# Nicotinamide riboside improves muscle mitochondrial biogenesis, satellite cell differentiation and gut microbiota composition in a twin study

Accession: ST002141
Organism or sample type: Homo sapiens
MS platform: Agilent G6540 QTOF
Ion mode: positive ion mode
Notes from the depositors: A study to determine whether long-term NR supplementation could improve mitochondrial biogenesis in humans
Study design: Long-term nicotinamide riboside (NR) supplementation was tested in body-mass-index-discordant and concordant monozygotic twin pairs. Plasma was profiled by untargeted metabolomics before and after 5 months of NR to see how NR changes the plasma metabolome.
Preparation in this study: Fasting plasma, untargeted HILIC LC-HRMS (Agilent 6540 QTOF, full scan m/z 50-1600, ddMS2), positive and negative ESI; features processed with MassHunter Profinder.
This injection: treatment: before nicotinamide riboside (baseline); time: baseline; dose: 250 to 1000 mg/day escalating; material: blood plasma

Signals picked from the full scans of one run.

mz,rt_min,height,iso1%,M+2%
114.091,0.59,2.7e6,6,-
227.176,0.59,2.9e5,-,-
79.054,0.59,4.9e3,-,-
69.070,0.59,4.2e3,-,-
478.197,0.59,2.7e3,-,-
583.256,0.60,2.3e4,-,-
220.147,0.60,7.0e3,-,-
210.222,0.60,6.4e3,-,-
155.118,0.60,5.7e3,-,-
776.538,0.60,2.6e3,66,-
158.117,0.61,2.7e4,-,-
333.145,0.61,1.1e4,22,-
401.229,0.61,7.9e3,-,-
349.140,0.61,3.5e3,-,-
284.171,0.62,1.1e4,-,-
267.144,0.62,8.5e3,-,-
140.107,0.62,3.6e3,-,-
177.103,0.63,6.0e5,12,1
460.276,0.63,1.6e4,22,-
134.060,0.63,5.4e3,-,-
665.246,0.64,2.0e4,35,10
144.175,0.64,7.9e3,-,-
156.102,0.64,7.6e3,-,-
144.102,0.64,6.2e3,-,-
586.275,0.64,5.4e3,-,-
141.102,0.64,4.1e3,-,-
100.076,0.65,2.2e4,-,-
874.670,0.65,1.2e4,56,-
228.232,0.65,1.1e4,16,-
166.159,0.65,9.5e3,-,-
130.086,0.65,9.4e3,-,-
876.683,0.65,9.1e3,63,-
872.652,0.65,7.1e3,52,-
878.698,0.65,6.4e3,47,-
184.206,0.65,4.5e3,-,-
538.483,0.65,3.5e3,-,-
181.073,0.65,2.9e3,-,-
902.699,0.65,2.8e3,58,-
900.683,0.65,2.4e3,-,-
818.607,0.66,2.6e5,49,-
790.576,0.66,1.5e5,50,-
816.592,0.66,6.7e4,52,-
854.569,0.66,3.2e4,52,-
856.582,0.66,2.1e4,-,-
850.667,0.66,2.0e4,48,23
846.637,0.66,1.9e4,59,-
862.632,0.66,1.8e4,49,29
860.615,0.66,1.7e4,56,-
858.597,0.66,1.3e4,-,-
849.654,0.66,1.1e4,-,-
844.622,0.66,8.2e3,56,-
1585.175,0.66,3.5e3,-,-
842.606,0.66,3.5e3,-,-
880.584,0.66,3.4e3,-,-
826.656,0.66,2.7e3,-,-
878.572,0.66,2.6e3,-,-
834.600,0.67,9.3e5,49,-
794.606,0.67,6.2e5,48,-
766.575,0.67,4.0e5,48,-
832.585,0.67,3.8e5,50,-
792.591,0.67,3.6e5,48,-
768.588,0.67,2.8e5,42,29
830.568,0.67,6.9e4,51,-
764.558,0.67,4.7e4,47,-
130.159,0.67,4.3e4,9,-
828.551,0.67,7.0e3,42,-
806.568,0.68,2.6e6,49,-
808.583,0.68,1.6e6,42,-
810.599,0.68,1.4e6,46,26
1588.131,0.68,1.1e5,98,-
804.553,0.68,6.5e4,47,-
1576.160,0.68,2.5e4,77,82
1550.145,0.68,1.7e4,70,88
1580.173,0.68,1.1e4,65,43
782.569,0.69,2.5e6,48,-
784.585,0.69,2.0e6,43,-
786.601,0.69,1.6e6,43,-
780.555,0.69,5.9e5,49,-
1566.145,0.69,1.7e5,78,94
1564.131,0.69,1.2e5,90,-
742.573,0.69,7.1e4,46,-
789.616,0.69,6.6e4,-,-
426.358,0.69,1.9e4,28,-
779.542,0.69,1.0e4,-,-
1526.143,0.69,1.0e4,72,93
1524.135,0.69,5.5e3,90,-
1558.168,0.69,4.9e3,69,-
740.557,0.69,4.3e3,48,-
428.371,0.69,3.5e3,-,-
716.557,0.69,3.3e3,54,-
758.572,0.70,6.0e6,46,-
756.557,0.70,3.8e5,45,-
1516.140,0.70,3.1e5,88,84
1542.147,0.70,2.2e5,76,90
1540.136,0.70,1.5e5,87,-
1520.157,0.70,7.5e4,40,-
1514.121,0.70,4.1e4,-,-
1538.119,0.70,3.8e4,92,-
184.073,0.70,3.0e4,5,-
754.540,0.70,2.7e4,48,-
